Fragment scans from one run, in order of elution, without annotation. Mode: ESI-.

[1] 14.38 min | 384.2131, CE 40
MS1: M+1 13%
59.014	100
60.017	11
61.018	6
174.985	4
302.280	6
302.314	4
324.195	8

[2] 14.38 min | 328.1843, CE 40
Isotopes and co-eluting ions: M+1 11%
79.958	1
104.982	2
108.999	1
176.969	1
184.015	3
185.008	22
186.011	16
277.124	2
302.296	3
328.185	100

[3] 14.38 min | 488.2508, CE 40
90.979	10
130.018	38
131.014	34
289.757	14
302.302	17
309.213	10
356.229	14
357.225	19
444.241	24
470.242	17
488.249	100

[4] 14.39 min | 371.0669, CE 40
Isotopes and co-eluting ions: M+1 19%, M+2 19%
52.911	7
89.043	20
149.010	44
223.029	100

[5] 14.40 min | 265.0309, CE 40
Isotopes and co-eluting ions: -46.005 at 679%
96.960	19
131.014	11
133.009	100
205.928	8
221.023	25
247.021	9
265.031	30

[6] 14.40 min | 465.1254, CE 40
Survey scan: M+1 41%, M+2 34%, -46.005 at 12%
59.014	12
90.018	6
90.026	7
116.929	74
142.926	14
233.911	8
234.919	8
236.863	9
251.922	21
261.943	9
358.988	8
421.118	55
422.113	7
449.926	7
465.126	100

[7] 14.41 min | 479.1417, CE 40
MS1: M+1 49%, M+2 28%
78.959	29
115.921	63
116.929	39
130.945	36
169.908	12
202.220	10
224.071	11
234.988	15
253.218	100
254.221	76
302.292	25
325.186	19
435.135	25
479.138	65

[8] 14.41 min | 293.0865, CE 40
96.960	100

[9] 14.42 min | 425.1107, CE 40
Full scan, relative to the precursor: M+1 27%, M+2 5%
99.926	92
115.921	4
183.013	11
218.976	16
282.938	3
325.185	6
361.149	34
425.110	100

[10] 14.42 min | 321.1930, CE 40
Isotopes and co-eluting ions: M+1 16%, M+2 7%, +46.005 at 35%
74.991	4
76.970	44
93.001	2
94.981	9
134.994	4
136.974	3
149.010	2
150.989	9
152.969	4
161.010	1
287.151	7
303.182	44
305.161	7
321.193	100

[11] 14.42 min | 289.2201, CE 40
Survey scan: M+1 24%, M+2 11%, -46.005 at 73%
53.547	80
67.428	74
69.537	75
79.694	74
88.954	79
104.559	82
109.401	84
142.574	77
208.877	100
258.342	89

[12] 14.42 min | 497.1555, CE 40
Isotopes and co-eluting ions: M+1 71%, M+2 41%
241.886	24
252.983	26
302.307	35
401.224	18
426.080	18
437.132	100

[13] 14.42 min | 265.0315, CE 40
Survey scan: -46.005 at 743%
96.960	34
122.848	9
131.014	29
133.010	100
182.079	9
196.030	9
202.956	10
209.267	14
221.025	27
247.021	14
265.031	31

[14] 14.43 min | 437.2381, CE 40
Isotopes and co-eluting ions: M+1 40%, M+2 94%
83.085	79
116.929	67
423.223	100

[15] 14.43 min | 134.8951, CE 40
99.926	5
120.977	2
134.895	100

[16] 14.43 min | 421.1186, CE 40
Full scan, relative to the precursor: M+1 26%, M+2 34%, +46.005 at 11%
65.993	2
99.926	10
114.950	2
115.921	3
176.896	3
177.017	3
177.903	6
195.945	2
233.911	15
234.918	12
235.892	4
236.863	13
236.898	6
237.871	20
237.896	2
237.908	3
238.879	4
239.886	3
249.156	2
251.793	2
251.922	24
259.293	2
261.944	9
275.961	2
289.974	3
302.273	3
302.305	3
303.990	3
400.715	2
403.110	5
406.094	7
421.118	100

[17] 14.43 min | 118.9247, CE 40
91.035	1
99.926	2
101.924	3
101.931	1
118.925	100

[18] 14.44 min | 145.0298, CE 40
80.959	69
126.931	95
145.030	100

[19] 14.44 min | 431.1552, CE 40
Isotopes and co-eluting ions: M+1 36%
116.929	100
122.145	10
142.925	79
159.939	11
160.936	78
302.302	28
343.142	30
387.151	19
413.736	11
431.155	31

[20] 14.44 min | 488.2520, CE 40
130.018	49
131.014	48
146.138	13
302.284	29
356.229	23
419.368	15
434.114	15
444.243	23
488.250	100

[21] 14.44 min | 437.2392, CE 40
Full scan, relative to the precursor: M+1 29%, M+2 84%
75.046	65
79.999	67
99.926	100
152.998	81
226.195	66
308.277	73
358.915	68

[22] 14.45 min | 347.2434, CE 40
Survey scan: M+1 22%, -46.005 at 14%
59.014	100
81.993	38
104.108	44
153.908	43
302.291	75

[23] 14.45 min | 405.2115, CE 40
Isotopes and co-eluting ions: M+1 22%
59.014	40
208.931	24
216.917	23
227.202	48
302.288	46
323.191	26
391.198	67
405.213	100

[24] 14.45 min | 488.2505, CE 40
130.018	70
131.014	85
227.869	22
302.299	21
444.242	46
470.237	34
488.253	100

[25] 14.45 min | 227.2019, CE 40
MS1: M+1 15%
227.149	1
227.202	100
227.270	1

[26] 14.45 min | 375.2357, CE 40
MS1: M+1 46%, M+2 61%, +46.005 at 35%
52.032	9
80.966	14
130.018	14
131.014	100
190.982	12
225.998	12
302.294	18
345.154	20

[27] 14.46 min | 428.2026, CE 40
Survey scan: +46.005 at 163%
168.964	69
169.963	24
182.979	100
183.979	89
396.178	28

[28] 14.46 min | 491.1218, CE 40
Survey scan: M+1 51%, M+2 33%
71.045	13
142.925	22
186.943	11
277.921	15
302.297	16
304.349	12
321.925	27
421.101	12
464.875	12
491.123	100

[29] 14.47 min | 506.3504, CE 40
101.130	98
232.988	100
302.302	96

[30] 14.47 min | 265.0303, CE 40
74.939	11
96.960	40
131.014	31
133.009	100
133.019	14
211.174	14
265.032	29

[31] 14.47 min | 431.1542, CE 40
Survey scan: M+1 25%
63.032	8
68.042	9
84.938	10
94.925	9
99.926	9
112.892	9
116.929	100
142.925	78
160.936	79
273.799	8
305.849	11
343.141	22
367.249	9
387.149	24
431.155	31

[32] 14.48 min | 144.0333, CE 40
59.361	30
64.576	27
71.310	27
98.380	31
99.926	100
114.170	32

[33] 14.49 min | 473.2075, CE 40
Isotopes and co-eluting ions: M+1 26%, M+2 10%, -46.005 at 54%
50.017	43
83.061	40
228.930	69
228.982	100
268.919	51
270.923	52
383.159	71

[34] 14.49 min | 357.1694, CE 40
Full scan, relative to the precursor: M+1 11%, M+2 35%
72.269	75
77.885	78
87.076	80
238.427	100

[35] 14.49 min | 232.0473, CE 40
59.014	12
142.925	10
143.925	24
209.207	8
232.047	100

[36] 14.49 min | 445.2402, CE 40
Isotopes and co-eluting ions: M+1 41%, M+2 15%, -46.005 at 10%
56.005	4
99.926	10
100.993	5
101.134	5
115.921	13
116.929	35
121.159	4
131.032	5
142.925	5
154.948	14
174.951	5
445.241	100

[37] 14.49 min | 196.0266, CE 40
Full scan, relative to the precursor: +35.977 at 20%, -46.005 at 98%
78.959	100
132.013	85
133.010	73
172.945	31
176.020	55
178.017	29

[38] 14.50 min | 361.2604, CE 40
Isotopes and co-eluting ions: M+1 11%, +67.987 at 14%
74.025	100
111.019	31
168.966	28
361.258	41

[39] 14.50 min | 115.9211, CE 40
99.926	39
100.926	1
115.921	100

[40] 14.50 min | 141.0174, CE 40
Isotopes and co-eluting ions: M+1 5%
51.080	15
59.014	100
67.985	16

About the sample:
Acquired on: Thermo Q Exactive HF hybrid Orbitrap
Run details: run type: pooled QC; material: Brain cortex; chromatography: Reversed phase; Thermo Hypersil GOLD aQ (100 x 2.1mm,1.9um)
Project: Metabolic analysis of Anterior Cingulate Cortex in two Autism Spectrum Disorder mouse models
